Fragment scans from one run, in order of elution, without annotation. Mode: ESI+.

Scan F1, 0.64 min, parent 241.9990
M/Z:
153.0085; 154.0096; 154.9669; 155.0056; 162.9937; 163.9939; 164.9897; 166.9969; 172.9774; 181.0029; 182.9928; 190.9879; 191.9881; 192.9783; 200.9724; 210.9877; 218.9831; 219.9843
int:
100; 15; 13; 20; 87; 34; 20; 14; 11; 16; 26; 83; 20; 23; 12; 40; 45; 14

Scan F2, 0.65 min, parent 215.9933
M/Z:
146.9710; 148.9869; 154.9970; 156.9551; 164.9824; 166.9969; 168.9962; 173.0079; 174.9662; 182.9924; 183.9939; 184.9633; 184.9891; 192.9767; 206.0086; 210.9871; 211.9878; 212.9863
int:
11; 16; 16; 13; 28; 62; 9; 33; 14; 100; 12; 7; 7; 58; 10; 96; 8; 12

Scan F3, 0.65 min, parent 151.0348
M/Z:
146.0291; 147.0301; 148.0264; 151.0349
int:
100; 17; 14; 5

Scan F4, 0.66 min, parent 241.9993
M/Z:
153.0088; 154.0100; 154.9668; 156.9554; 162.9933; 163.9948; 164.9927; 172.9774; 174.9659; 181.0040; 182.9938; 190.9882; 191.9893; 192.9782; 200.9711; 210.9877; 218.9835; 219.9825
int:
78; 13; 18; 15; 100; 28; 14; 24; 14; 23; 13; 85; 20; 24; 13; 39; 51; 15

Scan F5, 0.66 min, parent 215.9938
M/Z:
148.9875; 154.9976; 162.9922; 164.9828; 165.9847; 166.9770; 166.9987; 168.9924; 173.0091; 174.9662; 182.9921; 183.9933; 184.9884; 192.9765; 193.9780; 210.9868; 211.9886; 212.9871
int:
16; 14; 7; 28; 6; 6; 39; 9; 23; 12; 100; 11; 10; 51; 5; 72; 11; 7

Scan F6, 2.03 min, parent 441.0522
M/Z:
168.0648; 196.0957; 211.0712; 213.0878; 223.1076; 226.0715; 237.1240; 240.0873; 253.1180; 255.1335; 258.0957; 271.0929; 283.1289; 284.1335; 285.1443; 299.1240; 313.1390; 441.0512
int:
7; 6; 7; 6; 11; 8; 7; 9; 10; 7; 11; 11; 100; 8; 61; 9; 13; 36

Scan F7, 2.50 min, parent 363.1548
M/Z:
202.1079; 229.0973; 230.1064; 243.1126; 253.0977; 257.0910; 258.0989; 271.1095; 281.0921; 299.1023; 303.1346; 304.1366; 313.1163; 316.1048; 331.1293; 332.1310; 332.1841; 363.1551
int:
7; 28; 9; 5; 8; 21; 4; 11; 7; 8; 100; 27; 5; 12; 77; 14; 17; 6

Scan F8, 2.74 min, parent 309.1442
M/Z:
145.0996; 149.0592; 150.0767; 151.0766; 159.0793; 160.0742; 162.0935; 166.0854; 186.0908; 187.0937; 190.1190; 202.1220; 208.1313; 229.1323; 246.1101; 249.1604; 289.1549; 307.1638
int:
9; 8; 100; 5; 5; 5; 10; 11; 48; 6; 5; 5; 5; 8; 15; 6; 5; 7

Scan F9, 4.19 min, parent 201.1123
M/Z:
157.0881; 158.0597; 170.0960; 171.1023; 172.1062
int:
13; 2; 100; 30; 4

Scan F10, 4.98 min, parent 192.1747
M/Z:
148.1107; 149.1186; 150.1259; 162.1271; 163.1364; 166.1218; 192.1739
int:
13; 100; 9; 19; 16; 5; 57

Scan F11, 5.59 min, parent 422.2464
M/Z:
157.1009; 159.1159; 168.0998; 169.1006; 173.0978; 215.1044; 225.1250; 239.1073; 241.1208; 243.1379; 255.1372; 257.1162; 265.1213; 269.1525; 271.0941; 299.1312; 308.1764; 422.2450
int:
5; 5; 8; 6; 5; 5; 6; 6; 7; 6; 10; 7; 6; 5; 6; 7; 11; 100

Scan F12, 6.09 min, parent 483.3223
M/Z:
151.0731; 241.1197; 245.1181; 251.1049; 285.1120; 285.1495; 297.1133; 299.1279; 303.1188; 313.1080; 315.1237; 331.1173; 343.1562; 355.1193; 373.1624; 389.1620; 465.3119; 483.3221
int:
8; 7; 6; 5; 5; 6; 6; 6; 5; 6; 6; 6; 7; 8; 5; 5; 11; 100

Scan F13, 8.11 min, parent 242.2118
M/Z:
147.0797; 148.0875; 149.0902; 149.9857; 163.1118; 164.1143; 182.1242; 209.0591
int:
13; 54; 11; 3; 100; 31; 4; 6

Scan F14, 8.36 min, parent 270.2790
M/Z:
149.0934; 151.0741; 151.1120; 161.0955; 161.1316; 167.0689; 167.1054; 195.1012; 196.1062; 270.2790
int:
5; 10; 7; 5; 4; 5; 14; 9; 5; 100

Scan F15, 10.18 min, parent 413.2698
M/Z:
145.0621; 165.0894; 205.1208; 209.1161; 210.1161; 241.0860; 318.2556; 319.2586; 320.2645; 349.2701; 350.2799; 377.2300; 413.2730
int:
6; 7; 5; 7; 5; 5; 5; 100; 20; 33; 5; 5; 9

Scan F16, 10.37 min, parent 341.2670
M/Z:
145.0998; 147.1151; 149.0942; 149.1306; 151.1106; 151.1491; 153.1259; 157.1016; 161.1379; 162.1374; 163.1108; 165.1275; 166.1304; 177.1264; 179.1419; 193.1219; 277.2163; 341.2659
int:
6; 13; 4; 4; 11; 3; 6; 7; 4; 4; 3; 39; 7; 3; 17; 3; 4; 100

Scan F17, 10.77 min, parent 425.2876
M/Z:
149.0226; 149.1331; 150.0266; 161.1309; 171.1156; 177.1635; 189.1617; 281.1725; 364.2047; 425.2867
int:
11; 1; 1; 2; 1; 1; 1; 2; 1; 100

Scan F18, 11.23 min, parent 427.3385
M/Z:
425.2875; 427.3388
int:
21; 100

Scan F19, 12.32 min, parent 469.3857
M/Z:
162.9971; 230.9840; 235.0174; 469.3851
int:
36; 4; 6; 100

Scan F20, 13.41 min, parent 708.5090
M/Z:
162.9945; 495.2652; 496.2701; 551.3273; 552.3275; 607.3904; 608.3948; 663.4530; 664.4533; 665.4573
int:
4; 24; 5; 33; 16; 100; 25; 67; 22; 4

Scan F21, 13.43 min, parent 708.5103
M/Z:
495.2658; 496.2679; 551.3290; 552.3315; 607.3898; 608.3933; 663.3450; 663.4536; 664.4564; 665.4573; 708.5110
int:
21; 7; 52; 19; 89; 38; 4; 100; 34; 7; 4

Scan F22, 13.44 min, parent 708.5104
M/Z:
356.8495; 495.2652; 496.2682; 551.3275; 552.3319; 607.3263; 607.3906; 608.3936; 609.3971; 663.4521; 664.4574
int:
3; 20; 10; 64; 20; 3; 100; 36; 3; 83; 28

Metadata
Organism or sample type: Synechococcus sp.
Acquired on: maXis
Sample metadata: extract: PPL solid phase extract in 50% methanol; material: seawater DOM plus 45 ug algae extract (high algae proportion); method: positive mode, MS2, maXis
Study: DOM LCMS Interlab Ring Trial - Lab 10
